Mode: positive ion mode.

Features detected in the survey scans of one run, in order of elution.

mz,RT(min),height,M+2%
339.820,0.09,3.5e1,-
149.935,0.10,6.6e1,-
385.840,0.11,4.6e1,-
386.840,0.14,4.8e1,-
142.963,0.19,3.9e1,-
182.965,0.19,1.0e2,-
383.837,0.22,5.5e1,-
147.942,0.23,7.7e1,-
381.837,0.25,4.1e1,-
178.990,0.28,3.6e1,-
138.976,0.29,5.1e1,-
188.979,0.31,3.9e1,-
378.838,0.32,3.6e1,-
383.841,0.33,6.3e1,-
341.816,0.33,3.7e1,-
144.965,0.36,3.6e1,-
388.839,0.39,3.8e1,-
381.841,0.41,4.1e1,-
297.080,0.42,7.1e1,-
281.051,0.42,5.5e1,-
386.840,0.45,5.2e1,-
117.959,0.46,7.8e1,-
380.841,0.46,6.2e1,-
223.063,0.47,3.6e1,-
146.960,0.48,3.9e1,-
381.839,0.49,4.8e1,-
177.057,0.50,3.5e1,-
147.933,0.51,5.1e1,-
185.989,0.51,4.5e1,-
341.819,0.51,3.5e1,-
384.842,0.53,5.4e1,-
142.963,0.53,4.7e1,-
381.834,0.54,3.7e1,-
147.945,0.57,8.3e1,-
139.988,0.57,1.3e2,-
297.082,0.59,8.2e1,-
146.957,0.61,3.7e1,-
223.063,0.61,3.7e1,-
149.935,0.62,6.0e1,-
188.979,0.62,3.9e1,-
128.952,0.63,7.4e1,-
137.966,0.63,5.4e1,-
383.838,0.63,5.1e1,-
341.818,0.63,4.0e1,-
297.086,0.63,7.9e1,-
381.841,0.63,4.1e1,-
384.837,0.64,6.0e1,-
147.953,0.64,5.2e1,-
144.963,0.64,4.1e1,-
177.056,0.66,3.8e1,-
418.872,0.70,7.1e1,-
188.919,0.70,6.5e1,-
879.705,0.71,4.9e1,-
416.879,0.72,1.5e2,-
448.835,0.72,1.4e2,-
200.975,0.72,1.3e2,-
562.814,0.72,8.8e1,-
546.834,0.72,6.7e1,-
641.789,0.72,6.6e1,-
530.857,0.72,5.7e1,-
756.747,0.72,5.7e1,-
313.921,0.72,5.0e1,-
430.859,0.73,1.5e2,-
705.774,0.73,1.2e2,-
400.902,0.73,9.7e1,-
689.797,0.73,8.9e1,-
640.794,0.73,8.3e1,-
415.879,0.73,8.2e1,-
692.770,0.73,8.0e1,-
761.750,0.73,7.0e1,-
882.713,0.73,6.4e1,-
819.750,0.73,6.4e1,-
649.790,0.73,6.1e1,-
723.760,0.73,6.0e1,-
719.265,0.73,5.8e1,-
711.277,0.73,5.3e1,-
781.744,0.73,5.3e1,-
732.762,0.73,5.2e1,-
665.783,0.73,5.2e1,-
753.760,0.73,5.0e1,-
637.801,0.73,4.8e1,-
576.825,0.74,1.4e2,-
848.727,0.74,1.4e2,-
558.850,0.74,1.3e2,-
544.840,0.74,1.3e2,-
531.816,0.74,1.2e2,-
575.827,0.74,1.2e2,-
687.803,0.74,1.1e2,-
663.790,0.74,1.1e2,-
722.769,0.74,1.0e2,-
784.748,0.74,9.9e1,-
690.792,0.74,9.8e1,-
706.783,0.74,9.5e1,-
762.757,0.74,9.4e1,-
676.786,0.74,8.6e1,-
754.764,0.74,8.3e1,-
548.816,0.74,8.1e1,-
770.757,0.74,7.8e1,-
632.799,0.74,7.4e1,-
523.829,0.74,7.2e1,-
